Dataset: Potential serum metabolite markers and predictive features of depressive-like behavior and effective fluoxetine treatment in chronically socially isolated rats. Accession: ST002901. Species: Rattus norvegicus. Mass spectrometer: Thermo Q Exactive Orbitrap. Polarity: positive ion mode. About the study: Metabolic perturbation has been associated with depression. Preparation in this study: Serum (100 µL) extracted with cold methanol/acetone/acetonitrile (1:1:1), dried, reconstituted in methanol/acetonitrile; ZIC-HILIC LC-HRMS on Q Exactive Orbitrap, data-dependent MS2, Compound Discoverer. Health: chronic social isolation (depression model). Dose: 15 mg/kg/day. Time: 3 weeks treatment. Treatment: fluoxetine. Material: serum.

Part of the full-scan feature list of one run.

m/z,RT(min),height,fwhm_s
172.956,7.40,4.8e4,23
199.180,7.40,4.5e4,60
137.998,7.40,3.6e4,20
143.034,7.40,2.6e4,30
144.982,7.45,1.5e6,106
130.159,7.45,4.8e5,33
84.044,7.45,3.8e5,112
316.211,7.45,3.5e5,16
83.069,7.45,2.3e5,29
122.096,7.45,1.8e5,66
617.232,7.45,1.7e5,13
284.330,7.45,1.7e5,99
126.022,7.45,1.4e5,10
360.273,7.45,1.4e5,20
368.351,7.45,1.2e5,69
146.060,7.45,1.0e5,66
154.086,7.45,9.3e4,20
833.513,7.45,8.5e4,20
125.107,7.45,7.8e4,59
208.060,7.45,7.0e4,26
141.983,7.45,6.9e4,56
127.086,7.45,6.9e4,52
391.339,7.45,6.4e4,92
356.351,7.45,5.6e4,69
169.977,7.45,5.2e4,56
158.096,7.45,5.1e4,39
212.149,7.45,3.8e4,42
812.541,7.51,9.9e5,13
104.070,7.51,9.5e5,16
476.276,7.51,8.0e5,23
233.152,7.51,7.6e5,13
118.122,7.51,7.5e5,26
85.028,7.51,6.3e5,20
173.081,7.51,5.6e5,10
431.096,7.51,4.5e5,10
540.329,7.51,2.7e5,26
134.117,7.51,2.4e5,10
258.134,7.51,2.4e5,29
180.021,7.51,2.3e5,29
195.122,7.51,2.1e5,66
99.091,7.51,1.9e5,10
256.299,7.51,1.9e5,29
174.149,7.51,1.6e5,20
287.236,7.51,1.5e5,23
71.049,7.51,1.3e5,10
496.302,7.51,1.1e5,13
170.117,7.51,1.1e5,46
171.138,7.51,9.0e4,36
254.137,7.51,7.2e4,20
300.180,7.51,6.6e4,20
97.076,7.51,6.2e4,62
111.091,7.51,5.7e4,56
182.009,7.51,4.9e4,92
326.377,7.51,4.6e4,76
335.021,7.56,6.0e5,16
414.978,7.56,5.8e5,13
432.004,7.56,1.7e5,13
255.065,7.56,1.5e5,13
117.074,7.56,4.1e4,46
356.242,7.62,9.6e5,13
229.118,7.62,6.9e5,10
459.249,7.62,6.6e5,23
184.133,7.62,3.5e5,13
356.133,7.62,3.3e5,13
156.065,7.62,2.2e5,33
441.239,7.62,1.9e5,20
190.143,7.62,1.7e5,10
790.555,7.62,1.0e5,13
140.010,7.62,8.3e4,49
371.144,7.62,7.1e4,13
76.039,7.62,7.0e4,119
220.099,7.62,5.5e4,23
98.984,7.62,5.0e4,29
140.070,7.62,3.6e4,23
371.314,7.62,3.4e4,69
452.276,7.67,4.4e5,20
200.128,7.67,3.9e5,13
123.085,7.67,3.4e5,66
435.250,7.67,3.1e5,20
302.195,7.67,2.7e5,23
417.239,7.67,2.5e5,20
332.243,7.67,2.3e5,16
194.117,7.67,2.1e5,33
171.149,7.67,1.7e5,69
180.102,7.67,1.3e5,39
89.506,7.67,9.0e4,72
393.239,7.67,8.9e4,20
428.276,7.67,6.7e4,13
84.060,7.67,6.4e4,43
226.107,7.67,6.4e4,20
61.048,7.67,6.3e4,106
205.017,7.67,6.0e4,79
168.123,7.67,5.3e4,46
115.075,7.67,4.7e4,39
148.060,7.67,4.0e4,26
71.013,7.67,3.6e4,36
204.086,7.72,1.4e6,13
110.020,7.72,1.2e6,72
74.096,7.72,1.0e6,23
222.097,7.72,9.7e5,13
128.070,7.72,9.6e5,13
156.102,7.72,7.9e5,13
186.076,7.72,7.9e5,13
123.055,7.72,7.7e5,59
88.039,7.72,5.7e5,52
138.055,7.72,5.5e5,13
144.065,7.72,5.2e5,13
208.121,7.72,5.0e5,13
259.930,7.72,2.4e5,13
257.931,7.72,2.2e5,16
562.342,7.72,2.1e5,20
69.045,7.72,1.8e5,43
114.091,7.72,1.8e5,125
122.027,7.72,1.4e5,69
168.065,7.72,1.4e5,16
330.227,7.72,1.2e5,16
61.029,7.72,1.1e5,129
125.071,7.72,1.1e5,62
109.521,7.72,9.4e4,86
126.066,7.72,9.4e4,13
225.159,7.72,9.0e4,16
142.086,7.72,7.5e4,29
109.022,7.72,6.9e4,59
180.065,7.72,6.8e4,20
133.032,7.72,6.5e4,52
136.075,7.72,3.6e4,66
73.076,7.78,4.9e5,20
256.117,7.78,3.8e5,13
102.128,7.78,3.7e5,66
311.159,7.78,2.6e5,13
141.113,7.78,1.8e5,59
182.048,7.78,1.8e5,13
130.122,7.78,1.7e5,16
124.039,7.78,1.2e5,122
60.056,7.78,7.7e4,42
210.112,7.78,5.2e4,69
96.044,7.78,4.3e4,16
85.039,7.78,3.3e4,13
367.149,7.83,1.1e6,10
176.074,7.83,1.0e6,10
361.272,7.83,6.0e5,20
261.123,7.83,4.9e5,16
158.117,7.83,3.8e5,16
188.128,7.83,3.2e5,29
492.344,7.83,2.0e5,16
83.069,7.83,1.9e5,16
216.123,7.83,1.2e5,29
274.164,7.83,1.1e5,23
141.102,7.83,9.9e4,23
186.981,7.83,5.1e4,59
371.326,7.89,1.0e6,13
304.211,7.89,4.7e5,16
138.995,7.89,4.1e5,66
143.118,7.89,3.3e5,16
129.138,7.89,2.1e5,16
584.355,7.89,1.7e5,30
196.016,7.89,1.3e5,56
111.020,7.89,1.1e5,39
180.989,7.89,1.0e5,72
230.138,7.89,9.5e4,16
83.071,7.89,9.0e4,23
157.006,7.89,6.1e4,59
182.985,7.94,1.4e6,112
83.058,7.94,1.3e6,69
218.124,7.94,1.2e6,10
341.304,7.94,1.1e6,16
159.065,7.94,7.9e5,13
313.273,7.94,7.7e5,23
159.112,7.94,5.1e5,10
530.323,7.94,4.8e5,13
337.273,7.94,3.9e5,16
566.436,7.94,2.2e5,13
79.041,7.94,7.8e4,72
201.991,7.94,6.6e4,20
132.531,7.94,5.6e4,52
128.951,7.94,5.3e4,46
112.018,7.94,3.6e4,29
144.102,8.00,1.5e6,13
229.154,8.00,1.3e6,13
338.086,8.00,1.3e6,16
638.328,8.00,1.3e6,10
603.291,8.00,1.1e6,13
343.294,8.00,9.3e5,16
621.301,8.00,8.3e5,13
618.360,8.00,5.8e5,13
211.118,8.00,5.4e5,13
506.323,8.00,4.9e5,13
126.055,8.00,3.4e5,13
267.170,8.00,3.0e5,13
160.128,8.00,2.8e5,20
160.126,8.00,2.8e5,10
508.339,8.00,2.8e5,13
100.111,8.00,2.7e5,16
339.288,8.00,2.0e5,26
240.231,8.00,1.8e5,20
196.097,8.00,1.7e5,13
162.055,8.00,1.4e5,13
137.998,8.00,7.5e4,20
151.096,8.00,6.7e4,69
60.081,8.00,6.2e4,33
468.307,8.05,9.5e5,13
72.081,8.05,8.9e5,13
167.091,8.05,6.1e5,16
138.055,8.05,2.2e5,16
614.328,8.05,1.4e5,10
599.317,8.05,1.3e5,16
288.180,8.05,8.8e4,23
109.076,8.05,4.6e4,13
146.117,8.11,1.5e6,13
74.096,8.11,7.7e5,20
573.302,8.11,6.4e5,10
452.276,8.11,5.4e5,10
174.126,8.11,3.9e5,10
85.067,8.11,1.4e5,138
606.369,8.11,1.2e5,16
85.076,8.11,1.2e5,23
584.857,8.11,1.1e5,26
110.060,8.11,1.0e5,13
223.988,8.11,7.0e4,59
466.328,8.16,8.1e5,10
155.118,8.16,2.7e5,10
139.988,8.16,2.0e5,69
181.014,8.16,1.5e5,108
141.958,8.16,7.4e4,59
183.010,8.16,5.4e4,59
84.057,8.22,1.2e6,121
224.011,8.22,3.2e5,20
226.011,8.22,6.6e4,56
850.593,8.28,7.6e5,10
76.076,8.28,6.7e5,10
852.607,8.28,4.2e5,10
101.071,8.28,3.3e5,112
186.112,8.28,1.2e5,14
822.562,8.33,1.5e6,13
800.613,8.33,1.4e6,10
546.281,8.33,1.1e6,33
825.581,8.33,7.9e5,17
815.632,8.33,7.6e5,10
770.565,8.33,5.3e5,10
129.104,8.33,3.3e5,23
184.065,8.33,1.6e5,17
103.054,8.33,1.3e5,30
746.565,8.39,1.5e6,10
184.073,8.39,4.4e5,17
87.397,8.39,2.5e5,17
168.093,8.44,1.0e6,17
744.588,8.44,1.0e6,13
152.147,8.44,1.0e6,13
748.581,8.44,9.3e5,10
833.634,8.44,7.9e5,10
104.113,8.44,5.9e5,19
718.572,8.44,5.3e5,13
110.521,8.44,1.8e5,40
776.606,8.44,1.6e5,20
720.551,8.50,1.5e6,13
706.535,8.50,1.2e6,13
838.555,8.50,7.6e5,13
139.119,8.50,7.1e5,13
102.091,8.50,4.4e5,19
522.281,8.50,3.5e5,16
796.545,8.50,2.3e5,13
524.297,8.50,1.8e5,16
866.585,8.50,1.6e5,13
60.045,8.55,1.6e6,49
858.582,8.55,1.1e6,16
842.587,8.55,8.3e5,16
205.120,8.55,7.0e5,23
840.570,8.55,6.1e5,13
547.285,8.55,3.1e5,33
197.000,8.55,2.7e5,43
85.028,8.61,1.1e6,13
173.128,8.61,1.0e6,26
144.102,8.61,1.0e6,23
132.093,8.61,9.1e5,10
856.565,8.61,9.1e5,13
828.535,8.61,6.4e5,10
854.551,8.61,5.6e5,16
882.580,8.61,3.1e5,16
145.049,8.61,2.9e5,33
80.049,8.61,2.8e5,26
366.336,8.61,1.6e5,33
131.533,8.61,1.5e5,46
884.594,8.61,1.4e5,16
130.097,8.66,1.3e6,13
148.133,8.66,7.4e5,16
154.990,8.66,4.7e5,39
874.576,8.66,4.2e5,16
70.065,8.66,2.8e5,16
225.086,8.66,1.8e5,30
83.080,8.66,1.4e5,119
81.046,8.66,1.2e5,36
174.127,8.66,1.0e5,33
143.118,8.71,8.2e5,23
207.056,8.71,5.5e5,33
67.042,8.71,3.8e5,220
166.041,8.71,3.6e5,39
777.580,8.71,3.3e5,20
846.544,8.71,2.7e5,16
176.128,8.71,1.6e5,20
69.045,8.77,5.2e5,13
74.096,8.77,4.3e5,36
125.015,8.77,3.6e5,30
69.069,8.77,2.6e5,16
229.154,8.77,2.5e5,20
179.062,8.77,2.1e5,33
220.088,8.77,1.5e5,53
122.027,8.77,1.4e5,30
209.054,8.77,1.4e5,23
102.128,8.77,1.1e5,30
827.697,8.82,6.5e5,10
829.711,8.82,3.9e5,13
841.712,8.82,1.9e5,17
783.635,8.88,1.4e6,10
759.634,8.88,1.2e6,10
757.620,8.88,1.1e6,13
79.041,8.88,1.3e5,20
171.149,8.88,1.1e5,33
200.128,8.94,3.1e5,17
130.533,8.94,1.6e5,13
162.076,8.94,1.4e5,92
390.335,8.94,1.4e5,30
88.075,8.99,2.2e5,75
141.102,8.99,9.5e4,50
506.359,9.04,1.1e6,10
380.255,9.04,5.2e5,13
184.064,9.04,4.9e5,20
72.081,9.04,3.8e5,17
83.068,9.04,1.7e5,76
60.480,9.10,1.6e6,17
536.370,9.10,1.3e6,10
223.107,9.10,9.2e5,13
124.999,9.10,2.9e5,17
140.010,9.10,2.1e5,20
98.984,9.10,1.6e5,20
131.091,9.15,8.6e5,20
542.323,9.15,6.5e5,26
156.071,9.15,4.6e5,10
104.103,9.15,2.3e5,20
71.071,9.15,2.0e5,13
508.339,9.21,1.6e6,13
130.085,9.21,8.3e5,43
478.329,9.21,7.0e5,13
124.334,9.21,4.9e5,17
113.071,9.21,4.2e5,17
83.081,9.21,1.1e5,65
328.320,9.21,1.0e5,43
124.083,9.27,1.6e6,17
112.050,9.27,8.5e5,13
102.055,9.27,7.4e5,13
71.072,9.27,1.7e5,17
538.422,9.32,5.7e5,13
480.308,9.32,4.9e5,10
586.348,9.32,2.5e5,13
145.097,9.32,1.2e5,17
209.054,9.32,1.1e5,13
506.359,9.38,1.5e6,16
380.255,9.38,8.6e5,29
584.333,9.38,7.3e5,16
119.089,9.38,6.1e5,10
127.072,9.38,4.9e5,10
382.271,9.38,4.0e5,29
195.123,9.38,3.5e5,10
202.118,9.38,2.6e5,16
171.149,9.38,1.7e5,36
264.268,9.38,1.3e5,23
213.123,9.38,1.3e5,19
378.239,9.38,1.1e5,29
132.055,9.38,1.0e5,32
138.995,9.38,9.3e4,16
390.336,9.38,5.7e4,13
468.343,9.43,5.0e5,13
480.343,9.43,5.0e5,13
245.149,9.43,4.8e5,13
88.039,9.43,3.6e5,58
504.342,9.43,2.5e5,19
342.336,9.43,1.7e5,16
459.287,9.43,1.7e5,13
540.365,9.43,1.6e5,16
538.350,9.43,1.5e5,13
102.128,9.43,1.3e5,20
156.102,9.43,1.3e5,13
182.117,9.43,1.2e5,16
534.317,9.43,1.1e5,13
225.959,9.43,9.2e4,29
266.074,9.48,9.2e5,13
144.065,9.48,6.8e5,13
129.102,9.48,4.8e5,16
115.054,9.48,2.4e5,10
132.080,9.48,2.2e5,10
445.271,9.48,1.7e5,16
510.318,9.48,1.2e5,13
194.117,9.48,8.7e4,23
228.107,9.48,7.8e4,19
378.159,9.54,1.5e6,13
168.065,9.54,1.2e6,13
74.060,9.54,6.7e5,13
124.099,9.54,6.2e5,23
145.049,9.54,5.2e5,13
88.050,9.54,4.7e5,13
162.112,9.54,4.6e5,16
